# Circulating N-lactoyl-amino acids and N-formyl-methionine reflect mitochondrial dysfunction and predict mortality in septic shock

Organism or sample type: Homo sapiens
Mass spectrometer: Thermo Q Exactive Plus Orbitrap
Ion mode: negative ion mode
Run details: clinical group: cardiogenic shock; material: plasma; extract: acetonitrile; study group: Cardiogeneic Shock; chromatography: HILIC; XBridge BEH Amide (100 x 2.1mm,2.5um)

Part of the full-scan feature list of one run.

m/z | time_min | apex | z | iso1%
546.824 | 5.61 | 8.6e4 | - | -
271.070 | 5.63 | 7.9e5 | - | -
221.031 | 5.63 | 2.6e5 | - | -
350.870 | 5.63 | 2.4e5 | - | -
265.075 | 5.63 | 2.3e5 | - | -
238.093 | 5.63 | 1.7e5 | - | -
267.091 | 5.63 | 1.6e5 | - | -
448.847 | 5.63 | 1.3e5 | - | -
215.015 | 5.63 | 1.2e5 | - | -
154.062 | 5.63 | 1.1e5 | - | -
120.017 | 5.63 | 1.1e5 | - | -
244.113 | 5.63 | 1.1e5 | - | -
97.965 | 5.63 | 9.6e4 | - | -
177.040 | 5.63 | 9.3e4 | - | -
106.059 | 5.63 | 7.0e4 | - | -
120.038 | 5.63 | 5.3e4 | - | -
74.025 | 5.65 | 9.2e5 | - | -
327.153 | 5.65 | 6.0e5 | - | -
314.005 | 5.65 | 3.3e5 | - | -
411.982 | 5.65 | 2.3e5 | - | -
105.019 | 5.65 | 2.2e5 | - | -
199.012 | 5.65 | 2.2e5 | - | -
196.926 | 5.65 | 2.0e5 | - | -
394.859 | 5.65 | 1.4e5 | - | -
296.882 | 5.65 | 1.4e5 | - | -
211.075 | 5.65 | 1.1e5 | - | -
181.072 | 5.65 | 1.0e5 | - | -
131.083 | 5.65 | 9.4e4 | - | -
109.041 | 5.65 | 7.8e4 | - | -
122.036 | 5.65 | 5.2e4 | - | -
199.001 | 5.67 | 5.6e5 | - | -
252.892 | 5.67 | 5.0e5 | - | -
253.984 | 5.67 | 4.4e5 | - | -
318.096 | 5.67 | 4.2e5 | - | -
94.981 | 5.67 | 4.1e5 | - | -
256.086 | 5.67 | 3.8e5 | - | -
202.012 | 5.67 | 3.7e5 | - | -
129.019 | 5.67 | 3.2e5 | - | -
212.160 | 5.67 | 2.7e5 | - | -
351.961 | 5.67 | 2.4e5 | - | -
203.104 | 5.67 | 2.1e5 | - | -
72.970 | 5.67 | 9.2e4 | - | -
192.957 | 5.67 | 7.6e4 | - | -
115.984 | 5.67 | 6.3e4 | - | -
143.071 | 5.67 | 5.0e4 | - | -
241.023 | 5.67 | 4.5e4 | - | -
293.176 | 5.67 | 4.0e4 | - | -
145.014 | 5.68 | 9.3e5 | - | -
174.017 | 5.68 | 8.6e5 | - | -
116.960 | 5.68 | 4.8e5 | - | -
103.040 | 5.68 | 4.8e5 | - | -
236.861 | 5.68 | 3.6e5 | - | -
117.019 | 5.68 | 2.9e5 | - | -
160.949 | 5.68 | 2.8e5 | - | -
119.048 | 5.68 | 2.1e5 | - | -
91.030 | 5.68 | 2.0e5 | - | -
95.986 | 5.68 | 1.6e5 | - | -
162.049 | 5.68 | 1.1e5 | - | -
283.264 | 5.68 | 7.0e4 | - | -
132.067 | 5.70 | 6.3e5 | - | -
172.958 | 5.70 | 2.6e5 | - | -
84.009 | 5.70 | 7.4e4 | - | -
87.020 | 5.70 | 6.1e4 | - | -
418.974 | 5.72 | 9.0e5 | - | -
500.977 | 5.72 | 7.8e5 | - | -
170.043 | 5.74 | 9.2e5 | - | -
672.971 | 5.74 | 6.5e5 | - | -
196.020 | 5.74 | 3.9e5 | - | -
360.027 | 5.74 | 3.9e5 | - | -
140.991 | 5.74 | 3.9e5 | - | -
418.011 | 5.74 | 3.2e5 | - | -
648.046 | 5.76 | 8.6e5 | - | -
116.972 | 5.76 | 7.9e5 | - | -
650.053 | 5.76 | 7.6e5 | - | -
813.015 | 5.76 | 6.9e5 | - | -
754.973 | 5.76 | 6.4e5 | - | -
730.050 | 5.76 | 5.6e5 | - | -
732.056 | 5.76 | 3.5e5 | - | -
895.018 | 5.76 | 3.1e5 | - | -
362.033 | 5.76 | 2.1e5 | - | -
836.976 | 5.78 | 4.4e5 | - | -
97.027 | 5.78 | 4.2e5 | - | -
705.985 | 5.78 | 4.0e5 | - | -
746.986 | 5.78 | 3.8e5 | - | -
223.133 | 5.78 | 2.9e5 | - | -
623.982 | 5.78 | 1.9e5 | - | -
733.014 | 5.78 | 1.6e5 | - | -
717.043 | 5.80 | 6.6e5 | - | -
809.022 | 5.80 | 4.4e5 | - | -
850.023 | 5.80 | 3.8e5 | 2 | 69
118.969 | 5.80 | 2.9e5 | - | -
768.522 | 5.80 | 2.0e5 | - | -
691.193 | 5.80 | 1.4e5 | - | -
82.114 | 5.80 | 1.4e5 | - | -
985.008 | 5.82 | 8.9e5 | 1 | 27
144.025 | 5.82 | 5.1e5 | - | -
76.257 | 5.82 | 5.0e5 | - | -
838.042 | 5.82 | 3.2e5 | 2 | 62
962.050 | 5.82 | 3.1e5 | - | -
787.987 | 5.82 | 3.0e5 | - | -
897.508 | 5.82 | 2.9e5 | - | -
125.993 | 5.82 | 2.1e5 | - | -
302.139 | 5.82 | 1.7e5 | - | -
741.005 | 5.82 | 1.7e5 | - | -
127.997 | 5.84 | 6.1e5 | - | -
768.021 | 5.84 | 5.3e5 | - | -
387.006 | 5.84 | 5.1e5 | - | -
891.025 | 5.84 | 4.4e5 | - | -
79.451 | 5.84 | 3.7e5 | - | -
386.993 | 5.84 | 3.5e5 | - | -
304.995 | 5.84 | 3.0e5 | - | -
469.001 | 5.84 | 2.7e5 | - | -
289.012 | 5.84 | 2.4e5 | - | -
659.001 | 5.84 | 2.3e5 | - | -
891.526 | 5.84 | 2.3e5 | - | -
732.016 | 5.84 | 2.2e5 | - | -
73.002 | 5.84 | 2.2e5 | - | -
756.040 | 5.84 | 2.1e5 | - | -
821.503 | 5.84 | 1.8e5 | - | -
727.520 | 5.84 | 1.6e5 | - | -
117.259 | 5.84 | 1.4e5 | - | -
88.563 | 5.84 | 1.2e5 | - | -
224.848 | 5.84 | 1.2e5 | - | -
141.935 | 5.86 | 6.8e5 | - | -
140.108 | 5.86 | 6.3e5 | - | -
686.018 | 5.86 | 3.9e5 | - | -
308.031 | 5.86 | 3.8e5 | - | -
117.019 | 5.86 | 3.4e5 | - | -
126.006 | 5.86 | 3.3e5 | - | -
792.483 | 5.86 | 2.8e5 | - | -
121.044 | 5.86 | 2.8e5 | - | -
645.015 | 5.86 | 2.3e5 | - | -
304.961 | 5.86 | 1.8e5 | - | -
135.030 | 5.86 | 1.8e5 | - | -
944.005 | 5.86 | 1.7e5 | - | -
222.982 | 5.86 | 1.7e5 | - | -
727.018 | 5.88 | 4.2e5 | - | -
914.986 | 5.88 | 2.3e5 | - | -
673.028 | 5.88 | 1.9e5 | - | -
223.058 | 5.88 | 1.4e5 | - | -
210.050 | 5.90 | 8.3e5 | - | -
801.087 | 5.90 | 7.6e5 | - | -
743.044 | 5.90 | 6.2e5 | - | -
661.041 | 5.90 | 4.1e5 | - | -
920.045 | 5.90 | 3.4e5 | - | -
125.036 | 5.90 | 3.4e5 | - | -
222.908 | 5.90 | 3.0e5 | - | -
128.005 | 5.90 | 2.6e5 | - | -
70.451 | 5.90 | 1.4e5 | - | -
577.059 | 5.92 | 5.0e5 | - | -
106.986 | 5.92 | 4.0e5 | - | -
228.062 | 5.92 | 3.1e5 | - | -
140.971 | 5.92 | 2.3e5 | - | -
176.044 | 5.93 | 3.4e5 | - | -
318.069 | 5.95 | 7.5e5 | - | -
258.047 | 5.95 | 5.1e5 | - | -
340.050 | 5.95 | 4.1e5 | - | -
400.071 | 5.95 | 3.9e5 | - | -
124.006 | 5.95 | 2.5e5 | - | -
118.041 | 5.95 | 1.5e5 | - | -
109.041 | 5.95 | 1.3e5 | - | -
514.050 | 5.97 | 8.6e5 | - | -
517.060 | 5.97 | 8.1e5 | - | -
599.064 | 5.97 | 5.5e5 | - | -
596.054 | 5.97 | 4.8e5 | - | -
681.067 | 5.97 | 4.0e5 | - | -
234.070 | 5.97 | 3.0e5 | - | -
171.028 | 5.97 | 2.8e5 | - | -
678.057 | 5.97 | 2.7e5 | - | -
255.233 | 5.97 | 1.9e5 | - | -
292.011 | 5.97 | 1.8e5 | - | -
932.025 | 5.97 | 1.8e5 | - | -
564.077 | 5.97 | 1.6e5 | - | -
114.020 | 5.97 | 1.3e5 | - | -
459.059 | 5.99 | 3.4e5 | - | -
79.451 | 5.99 | 3.2e5 | - | -
211.030 | 5.99 | 2.7e5 | - | -
126.017 | 5.99 | 2.5e5 | - | -
672.972 | 5.99 | 1.4e5 | - | -
295.052 | 6.01 | 6.9e5 | - | -
377.055 | 6.01 | 6.7e5 | - | -
961.047 | 6.01 | 6.5e5 | - | -
81.991 | 6.01 | 3.0e5 | - | -
113.036 | 6.01 | 2.5e5 | - | -
141.063 | 6.01 | 2.4e5 | - | -
235.031 | 6.01 | 1.9e5 | - | -
141.039 | 6.03 | 4.5e5 | - | -
616.998 | 6.03 | 2.5e5 | - | -
140.009 | 6.03 | 2.2e5 | - | -
362.982 | 6.03 | 2.1e5 | - | -
305.200 | 6.05 | 3.1e5 | - | -
193.035 | 6.05 | 3.0e5 | - | -
74.025 | 6.05 | 2.7e5 | - | -
179.038 | 6.07 | 6.1e5 | - | -
815.942 | 6.07 | 2.7e5 | - | -
414.037 | 6.09 | 5.3e5 | - | -
140.990 | 6.09 | 4.4e5 | - | -
598.955 | 6.09 | 4.0e5 | - | -
496.040 | 6.09 | 3.5e5 | - | -
290.023 | 6.09 | 2.5e5 | - | -
102.056 | 6.09 | 2.4e5 | - | -
420.098 | 6.11 | 8.1e5 | - | -
332.034 | 6.11 | 8.0e5 | - | -
502.101 | 6.11 | 3.6e5 | - | -
584.104 | 6.11 | 3.1e5 | - | -
494.995 | 6.11 | 2.7e5 | - | -
140.897 | 6.13 | 2.0e5 | - | -
455.014 | 6.14 | 7.6e5 | - | -
802.953 | 6.14 | 2.9e5 | - | -
141.935 | 6.16 | 7.5e5 | - | -
70.340 | 6.16 | 7.4e5 | - | -
305.047 | 6.16 | 6.8e5 | - | -
510.025 | 6.16 | 6.4e5 | 1 | 32
223.035 | 6.16 | 5.3e5 | - | -
832.983 | 6.16 | 4.5e5 | 2 | 69
628.477 | 6.16 | 4.0e5 | - | -
387.060 | 6.16 | 3.9e5 | - | -
838.042 | 6.16 | 3.9e5 | - | -
659.001 | 6.16 | 3.6e5 | - | -
619.020 | 6.16 | 3.4e5 | - | -
575.495 | 6.16 | 3.3e5 | - | -
553.013 | 6.16 | 3.0e5 | - | -
504.971 | 6.16 | 2.9e5 | - | -
729.975 | 6.16 | 2.8e5 | - | -
672.970 | 6.16 | 1.5e5 | - | -
780.000 | 6.18 | 9.2e5 | - | -
469.064 | 6.18 | 6.1e5 | - | -
594.990 | 6.18 | 5.8e5 | - | -
727.019 | 6.18 | 5.4e5 | - | -
534.017 | 6.18 | 5.0e5 | - | -
721.959 | 6.18 | 4.7e5 | - | -
914.986 | 6.18 | 4.6e5 | - | -
751.481 | 6.18 | 4.5e5 | - | -
305.204 | 6.18 | 4.0e5 | - | -
304.847 | 6.18 | 3.8e5 | - | -
884.957 | 6.18 | 3.6e5 | - | -
606.971 | 6.18 | 3.6e5 | - | -
967.964 | 6.18 | 3.6e5 | - | -
616.019 | 6.18 | 2.7e5 | - | -
645.016 | 6.18 | 2.6e5 | - | -
124.007 | 6.18 | 2.6e5 | - | -
226.027 | 6.18 | 2.4e5 | - | -
565.969 | 6.18 | 2.0e5 | - | -
673.028 | 6.18 | 2.0e5 | - | -
782.958 | 6.18 | 1.6e5 | - | -
331.000 | 6.18 | 1.5e5 | - | -
691.194 | 6.18 | 1.4e5 | - | -
778.992 | 6.20 | 8.2e5 | - | -
586.974 | 6.20 | 8.1e5 | 2 | 47
101.061 | 6.20 | 7.8e5 | - | -
873.985 | 6.20 | 6.5e5 | - | -
809.022 | 6.20 | 5.5e5 | - | -
860.996 | 6.20 | 5.0e5 | - | -
850.022 | 6.20 | 4.5e5 | - | -
686.018 | 6.20 | 4.5e5 | - | -
739.501 | 6.20 | 4.4e5 | - | -
710.480 | 6.20 | 4.3e5 | - | -
223.133 | 6.20 | 3.5e5 | - | -
966.959 | 6.20 | 3.3e5 | - | -
792.483 | 6.20 | 3.2e5 | - | -
770.977 | 6.20 | 2.6e5 | - | -
73.002 | 6.20 | 1.9e5 | - | -
371.015 | 6.20 | 1.8e5 | - | -
595.490 | 6.20 | 1.5e5 | - | -
680.958 | 6.22 | 9.1e5 | - | -
533.992 | 6.22 | 8.5e5 | - | -
961.047 | 6.22 | 8.4e5 | 1 | 30
803.962 | 6.22 | 5.6e5 | - | -
545.973 | 6.22 | 5.6e5 | - | -
768.020 | 6.22 | 5.5e5 | - | -
537.017 | 6.22 | 5.2e5 | - | -
553.988 | 6.22 | 5.2e5 | - | -
647.972 | 6.22 | 5.0e5 | - | -
79.451 | 6.22 | 4.5e5 | - | -
885.963 | 6.22 | 4.4e5 | - | -
780.503 | 6.22 | 4.3e5 | - | -
140.109 | 6.22 | 4.3e5 | - | -
155.033 | 6.22 | 4.3e5 | - | -
669.479 | 6.22 | 4.2e5 | - | -
113.993 | 6.22 | 3.6e5 | - | -
955.987 | 6.22 | 3.4e5 | - | -
96.759 | 6.22 | 3.0e5 | - | -
763.463 | 6.22 | 3.0e5 | - | -
265.017 | 6.22 | 2.9e5 | - | -
821.503 | 6.22 | 2.9e5 | - | -
73.002 | 6.22 | 2.5e5 | - | -
868.925 | 6.22 | 1.9e5 | - | -
676.992 | 6.22 | 1.9e5 | - | -
70.451 | 6.22 | 1.6e5 | - | -
88.563 | 6.22 | 1.3e5 | - | -
532.983 | 6.24 | 9.1e5 | - | -
762.961 | 6.24 | 8.8e5 | - | -
141.933 | 6.24 | 4.0e5 | - | -
950.926 | 6.24 | 2.8e5 | - | -
639.956 | 6.24 | 2.5e5 | - | -
688.973 | 6.24 | 2.4e5 | - | -
96.009 | 6.24 | 1.9e5 | - | -
108.007 | 6.24 | 1.8e5 | - | -
280.978 | 6.24 | 1.8e5 | - | -
450.980 | 6.26 | 6.8e5 | - | -
286.974 | 6.28 | 8.1e5 | - | -
368.976 | 6.28 | 7.8e5 | - | -
164.978 | 6.28 | 4.1e5 | - | -
434.948 | 6.28 | 3.4e5 | - | -
516.952 | 6.28 | 2.5e5 | - | -
327.069 | 6.28 | 1.8e5 | - | -
80.012 | 6.28 | 1.6e5 | - | -
188.939 | 6.28 | 1.4e5 | - | -
176.984 | 6.28 | 1.4e5 | - | -
262.955 | 6.28 | 1.1e5 | - | -
161.045 | 6.30 | 8.6e5 | - | -
104.036 | 6.30 | 7.8e5 | - | -
222.062 | 6.30 | 5.4e5 | - | -
131.046 | 6.30 | 4.7e5 | - | -
168.078 | 6.30 | 3.7e5 | - | -
87.009 | 6.30 | 3.5e5 | - | -
176.044 | 6.30 | 2.3e5 | - | -
193.035 | 6.30 | 1.7e5 | - | -
167.044 | 6.30 | 1.4e5 | - | -
114.020 | 6.30 | 1.4e5 | - | -
261.059 | 6.30 | 1.4e5 | - | -
72.993 | 6.30 | 1.1e5 | - | -
71.014 | 6.30 | 1.0e5 | - | -
283.264 | 6.30 | 9.7e4 | - | -
93.046 | 6.30 | 9.2e4 | - | -
223.082 | 6.30 | 8.0e4 | - | -
105.019 | 6.30 | 7.6e4 | - | -
177.040 | 6.30 | 5.5e4 | - | -
90.028 | 6.30 | 5.2e4 | - | -
581.044 | 6.32 | 5.4e5 | 1 | 27
174.088 | 6.32 | 5.2e5 | - | -
129.019 | 6.32 | 5.2e5 | - | -
131.083 | 6.32 | 4.0e5 | - | -
347.003 | 6.32 | 3.8e5 | - | -
166.984 | 6.32 | 3.2e5 | - | -
457.031 | 6.32 | 2.6e5 | - | -
117.019 | 6.32 | 2.6e5 | - | -
539.033 | 6.32 | 2.0e5 | - | -
293.176 | 6.32 | 1.7e5 | - | -
621.036 | 6.32 | 1.5e5 | - | -
158.939 | 6.32 | 1.4e5 | - | -
131.035 | 6.32 | 1.4e5 | - | -
523.002 | 6.32 | 1.3e5 | - | -
113.036 | 6.32 | 1.1e5 | - | -
663.047 | 6.32 | 1.0e5 | - | -
433.012 | 6.32 | 8.0e4 | - | -
103.004 | 6.32 | 7.3e4 | - | -
227.087 | 6.32 | 7.2e4 | - | -
150.056 | 6.32 | 4.9e4 | - | -
224.999 | 6.32 | 4.8e4 | - | -
710.970 | 6.32 | 4.6e4 | - | -
671.077 | 6.34 | 8.6e5 | - | -
261.073 | 6.34 | 8.6e5 | - | -
693.058 | 6.34 | 5.7e5 | - | -
132.030 | 6.34 | 5.6e5 | - | -
190.036 | 6.34 | 4.5e5 | - | -
351.009 | 6.34 | 3.3e5 | - | -
395.056 | 6.34 | 3.2e5 | - | -
431.023 | 6.34 | 2.9e5 | - | -
135.027 | 6.34 | 2.9e5 | - | -
341.999 | 6.34 | 2.9e5 | - | -
160.061 | 6.34 | 2.7e5 | - | -
117.016 | 6.34 | 2.4e5 | - | -
695.058 | 6.34 | 2.3e5 | - | -
115.004 | 6.34 | 2.2e5 | - | -
128.035 | 6.34 | 2.2e5 | - | -
247.094 | 6.34 | 2.1e5 | - | -
78.265 | 6.34 | 2.0e5 | - | -
201.025 | 6.34 | 1.9e5 | - | -
122.025 | 6.34 | 1.6e5 | - | -
212.065 | 6.34 | 1.3e5 | - | -
141.037 | 6.34 | 1.2e5 | - | -
175.072 | 6.34 | 1.1e5 | - | -
130.087 | 6.34 | 1.0e5 | - | -
110.009 | 6.34 | 9.9e4 | - | -
240.001 | 6.34 | 9.8e4 | - | -
227.104 | 6.34 | 9.5e4 | - | -
112.040 | 6.34 | 9.5e4 | - | -
223.057 | 6.34 | 8.1e4 | - | -
515.015 | 6.34 | 7.8e4 | - | -
734.055 | 6.34 | 7.3e4 | - | -
130.051 | 6.34 | 4.2e4 | - | -
147.030 | 6.36 | 4.9e5 | - | -
203.067 | 6.36 | 1.5e5 | - | -
127.051 | 6.36 | 1.3e5 | - | -
174.041 | 6.36 | 1.0e5 | - | -
102.056 | 6.36 | 9.5e4 | - | -
96.970 | 6.36 | 7.7e4 | - | -
153.999 | 6.36 | 7.7e4 | - | -
157.994 | 6.36 | 7.4e4 | - | -
178.072 | 6.36 | 7.3e4 | - | -
152.046 | 6.36 | 6.8e4 | - | -
117.056 | 6.36 | 5.2e4 | - | -
644.997 | 6.36 | 4.6e4 | - | -
727.001 | 6.36 | 3.9e4 | - | -
94.030 | 6.36 | 2.9e4 | - | -
135.030 | 6.38 | 6.0e5 | - | -
389.126 | 6.38 | 1.3e5 | - | -
227.005 | 6.38 | 7.2e4 | - | -
100.004 | 6.38 | 6.6e4 | - | -
